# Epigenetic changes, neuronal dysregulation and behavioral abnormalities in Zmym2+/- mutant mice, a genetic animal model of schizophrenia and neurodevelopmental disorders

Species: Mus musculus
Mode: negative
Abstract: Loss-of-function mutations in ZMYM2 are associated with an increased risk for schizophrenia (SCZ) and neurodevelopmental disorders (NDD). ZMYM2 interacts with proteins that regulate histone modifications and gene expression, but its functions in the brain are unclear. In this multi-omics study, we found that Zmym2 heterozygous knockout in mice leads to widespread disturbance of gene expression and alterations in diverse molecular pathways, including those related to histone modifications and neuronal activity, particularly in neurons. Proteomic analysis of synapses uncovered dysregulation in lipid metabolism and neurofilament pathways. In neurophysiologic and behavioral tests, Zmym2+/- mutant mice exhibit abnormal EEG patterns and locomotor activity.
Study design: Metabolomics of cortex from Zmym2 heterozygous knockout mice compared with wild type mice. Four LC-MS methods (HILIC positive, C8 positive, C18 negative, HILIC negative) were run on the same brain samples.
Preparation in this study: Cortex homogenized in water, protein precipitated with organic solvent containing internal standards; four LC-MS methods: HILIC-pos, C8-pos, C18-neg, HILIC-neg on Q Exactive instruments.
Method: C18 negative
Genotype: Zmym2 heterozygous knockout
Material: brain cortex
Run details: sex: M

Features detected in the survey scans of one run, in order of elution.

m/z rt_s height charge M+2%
103.920 381 5.5e5 - -
109.004 383 6.6e5 - -
103.920 383 4.4e5 - -
122.976 384 8.1e5 - -
98.956 384 7.3e5 - -
140.986 384 6.5e5 - -
109.004 385 7.0e5 - -
103.920 386 4.8e5 - -
146.962 386 3.3e5 - -
88.988 386 7.4e5 - -
103.920 387 5.8e5 - -
88.988 387 8.2e5 - -
140.986 387 7.3e5 - -
146.962 387 4.0e5 - -
122.976 387 9.3e5 1 -
109.004 387 8.1e5 - -
98.956 387 7.5e5 - -
89.024 388 1.7e6 - -
109.004 389 8.8e5 - -
122.976 389 9.3e5 - -
98.956 389 7.3e5 - -
103.920 390 5.0e5 - -
140.986 391 6.9e5 - -
103.920 391 5.6e5 - -
129.976 391 5.3e5 - -
146.962 391 3.5e5 - -
109.004 394 8.2e5 - -
140.986 394 6.8e5 - -
146.962 394 3.3e5 - -
88.988 395 8.1e5 - -
122.976 395 9.2e5 - -
140.986 397 6.3e5 - -
88.988 399 7.3e5 - -
140.986 399 6.8e5 - -
117.019 399 3.7e5 - -
146.962 400 3.3e5 - -
98.956 401 7.1e5 - -
129.976 401 5.3e5 - -
122.976 402 9.5e5 - -
122.976 404 9.0e5 - -
129.976 404 4.9e5 - -
295.122 405 4.1e5 1 -
88.988 405 7.7e5 - -
140.986 405 6.7e5 - -
88.988 406 7.2e5 - -
146.962 407 3.3e5 - -
129.976 407 4.7e5 - -
109.004 409 1.0e6 - -
98.956 409 7.7e5 - -
88.988 409 7.5e5 - -
87.925 409 6.6e5 - -
146.962 409 3.3e5 - -
140.986 411 6.6e5 - -
87.925 412 6.0e5 - -
122.976 412 9.6e5 - -
117.019 412 4.2e5 - -
146.962 412 3.4e5 - -
255.072 413 6.0e5 - -
146.962 414 3.6e5 - -
174.956 414 2.0e6 - -
109.004 414 9.9e5 - -
140.986 414 7.0e5 - -
129.976 414 5.1e5 - -
88.988 415 7.5e5 - -
103.920 415 5.1e5 - -
122.976 417 9.8e5 1 -
140.986 417 6.9e5 - -
122.976 417 9.7e5 1 -
117.019 419 4.0e5 - -
122.976 420 1.1e6 - -
88.988 420 7.4e5 - -
87.925 420 5.9e5 - -
146.962 420 3.3e5 - -
196.976 420 2.8e6 - -
220.976 420 5.7e5 - -
129.976 420 4.6e5 - -
109.004 421 1.1e6 - -
146.962 421 3.3e5 - -
87.925 422 6.2e5 - -
129.976 424 5.5e5 - -
103.920 424 5.0e5 - -
89.024 425 1.7e6 - -
109.004 425 1.1e6 - -
231.894 425 8.1e5 - -
140.986 425 7.3e5 - -
117.929 425 6.6e5 - -
122.976 425 9.9e5 - -
87.925 425 6.4e5 - -
146.962 425 3.6e5 - -
103.920 425 4.9e5 - -
143.915 426 3.3e5 - -
88.988 426 7.3e5 - -
122.976 427 9.2e5 - -
129.976 427 4.8e5 - -
146.962 428 3.6e5 - -
117.019 428 4.0e5 - -
215.129 430 3.7e5 1 -
88.988 431 6.5e5 - -
140.986 432 6.4e5 - -
122.976 432 9.4e5 - -
